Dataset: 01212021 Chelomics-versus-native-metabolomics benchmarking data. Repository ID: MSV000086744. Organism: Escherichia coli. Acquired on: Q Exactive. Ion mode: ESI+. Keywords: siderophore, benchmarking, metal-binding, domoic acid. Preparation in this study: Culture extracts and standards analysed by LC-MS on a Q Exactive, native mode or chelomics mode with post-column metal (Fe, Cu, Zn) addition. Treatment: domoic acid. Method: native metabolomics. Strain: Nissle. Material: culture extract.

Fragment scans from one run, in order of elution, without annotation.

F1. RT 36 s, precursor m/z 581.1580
mz = [142.0686, 207.0617, 209.9287, 213.1059, 215.1209, 245.0779, 247.0938, 285.1089, 291.0832, 293.1000, 323.0544, 325.0726, 336.8037, 360.7851, 362.7820, 364.7790, 394.0926, 396.1089, 464.1322, 503.1822, 563.1477, 581.1597];
intensity = [55, 195, 42, 87, 81, 1000, 94, 51, 137, 73, 75, 87, 43, 46, 146, 42, 100, 95, 243, 130, 64, 557];

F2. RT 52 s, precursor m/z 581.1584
mz = [142.0682, 167.1179, 207.0620, 213.1053, 215.1208, 245.0779, 247.0936, 285.1080, 289.0684, 291.0836, 293.0987, 323.0555, 325.0716, 336.8034, 362.7821, 394.0938, 396.1086, 464.1345, 503.1820, 537.1666, 563.1492, 581.1605];
intensity = [68, 63, 146, 50, 58, 1000, 54, 39, 59, 68, 60, 75, 46, 42, 93, 67, 55, 187, 142, 50, 69, 481];

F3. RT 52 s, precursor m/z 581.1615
mz = [142.0689, 167.1179, 207.0623, 213.1062, 215.1218, 245.0779, 245.1036, 247.0928, 289.0682, 291.0821, 293.0994, 323.0565, 325.0703, 336.8030, 362.7828, 394.0921, 396.1080, 464.1356, 503.1812, 537.1760, 563.1475, 581.1602];
intensity = [69, 40, 126, 55, 62, 1000, 49, 65, 55, 87, 63, 75, 97, 54, 83, 75, 62, 185, 119, 38, 49, 406];

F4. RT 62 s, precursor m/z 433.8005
mz = [84.9604, 192.8630, 194.8612, 210.8737, 212.8715, 254.8639, 256.8620, 256.8936, 270.8775, 272.8754, 274.8729, 276.8014, 298.8726, 320.7892, 336.7829, 338.8013, 354.7958, 364.7805];
intensity = [30, 29, 48, 37, 63, 31, 34, 32, 27, 60, 102, 38, 25, 83, 51, 382, 42, 1000];

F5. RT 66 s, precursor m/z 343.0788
mz = [84.9604, 120.0665, 130.9068, 137.0235, 198.8901, 200.0943, 214.9172, 215.0812, 216.9003, 232.9286, 233.0918, 234.9108, 242.8793, 250.9379, 260.8904, 278.9028, 291.9036, 293.0420, 319.8985, 320.8801, 325.0678, 343.0783];
intensity = [74, 14, 17, 24, 26, 19, 17, 54, 59, 27, 48, 20, 29, 18, 130, 53, 18, 12, 25, 16, 424, 1000];

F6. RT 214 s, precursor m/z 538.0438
mz = [304.9889, 322.9820, 350.9769];
intensity = [275, 277, 1000];

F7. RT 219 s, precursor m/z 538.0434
mz = [304.9888, 322.9818, 350.9768];
intensity = [313, 277, 1000];

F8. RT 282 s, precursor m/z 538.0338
mz = [142.0686, 187.0663, 188.0739, 279.9293, 289.9921, 290.9998, 296.9565, 297.9402, 304.9791, 305.9868, 308.0025, 321.9730, 322.9720, 350.9670, 351.9748, 352.9827, 360.0000, 423.0240, 466.9967, 494.0442, 494.9914, 538.0338];
intensity = [723, 259, 322, 386, 415, 402, 305, 1000, 388, 742, 289, 285, 743, 590, 513, 370, 275, 322, 775, 408, 242, 588];

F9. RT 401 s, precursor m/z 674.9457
mz = [178.0324, 203.0275, 219.9888, 229.0432, 261.0154, 263.0306, 282.9514, 307.0208, 322.9321, 324.9451, 367.9363, 368.9343];
intensity = [25, 93, 322, 33, 337, 180, 22, 1000, 45, 67, 24, 486];

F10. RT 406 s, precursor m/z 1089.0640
mz = [188.0740, 191.9455, 193.9421, 310.9828, 311.0186, 311.9856, 312.9793, 322.9806, 324.9793, 356.9708, 357.9733, 358.9683, 359.3668, 406.9023, 479.3391, 546.0375, 680.9470, 714.9299, 850.0664];
intensity = [118, 504, 314, 1000, 54, 109, 725, 170, 83, 656, 35, 374, 32, 29, 40, 52, 72, 81, 34];

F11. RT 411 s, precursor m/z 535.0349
mz = [100.0154, 142.0687, 144.0845, 183.9517, 188.0740, 198.1878, 259.9709, 260.9769, 277.9815, 293.9585, 301.9807, 302.9884, 347.9694, 348.9765, 535.0356];
intensity = [24, 99, 57, 66, 962, 30, 58, 26, 31, 218, 415, 1000, 160, 591, 644];

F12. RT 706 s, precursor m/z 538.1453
mz = [91.0580, 149.0451, 167.0556, 207.0326, 223.0639, 225.0431, 227.0224, 281.0516, 283.0308, 297.0828, 299.0619, 344.9764, 359.0279, 418.9960, 503.1071];
intensity = [36, 102, 49, 21, 846, 500, 115, 282, 26, 56, 1000, 38, 24, 48, 45];
